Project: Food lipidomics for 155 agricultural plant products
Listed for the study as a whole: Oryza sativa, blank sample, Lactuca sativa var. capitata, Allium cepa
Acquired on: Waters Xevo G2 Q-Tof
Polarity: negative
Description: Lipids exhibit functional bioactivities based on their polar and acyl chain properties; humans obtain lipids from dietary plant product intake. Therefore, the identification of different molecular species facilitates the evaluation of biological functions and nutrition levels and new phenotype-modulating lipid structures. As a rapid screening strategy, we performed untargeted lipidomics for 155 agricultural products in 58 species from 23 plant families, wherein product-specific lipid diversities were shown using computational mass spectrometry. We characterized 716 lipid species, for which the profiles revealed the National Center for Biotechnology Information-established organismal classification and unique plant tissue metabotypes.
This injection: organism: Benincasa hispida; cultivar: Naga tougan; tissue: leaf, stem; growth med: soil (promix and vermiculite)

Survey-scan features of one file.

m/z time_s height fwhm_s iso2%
219.8462 7 1.4e3 9 -
176.8441 12 9.4e2 10 -
440.0073 14 8.3e2 5 -
340.0820 15 1.7e3 7 -
461.1672 15 1.5e3 6 -
203.0366 15 1.4e3 8 -
287.0778 15 1.2e3 5 -
432.1003 15 1.0e3 7 -
341.0899 16 2.0e5 7 3
325.0953 16 1.9e4 6 -
179.0355 16 1.5e4 7 -
161.0255 16 9.7e3 7 -
447.1543 16 6.7e3 7 -
431.1023 16 3.6e3 6 -
142.9994 16 3.6e3 5 -
133.0301 16 2.5e3 6 -
112.9880 16 2.1e3 6 -
339.0741 16 1.4e3 6 -
595.1723 16 1.4e3 7 -
385.0771 16 1.4e3 8 -
683.1869 18 1.1e4 7 -
173.0101 18 5.8e3 5 -
447.1003 18 2.2e3 8 -
133.0509 18 9.0e2 6 -
193.0510 20 3.9e3 9 -
404.0838 20 2.1e3 9 -
178.8427 21 2.2e3 11 -
158.9770 21 9.4e2 9 -
100.9336 21 9.3e2 9 -
176.8437 22 1.2e3 8 -
465.9562 23 2.3e3 3 75
219.8444 29 8.4e2 3 -
211.1350 30 1.9e3 9 -
465.9546 31 1.6e3 6 -
211.1332 31 1.8e3 2 -
342.0889 33 1.1e3 2 -
197.8086 37 1.1e3 8 -
221.8459 37 8.5e2 8 -
309.2109 39 8.9e2 4 -
176.8440 40 9.4e2 15 -
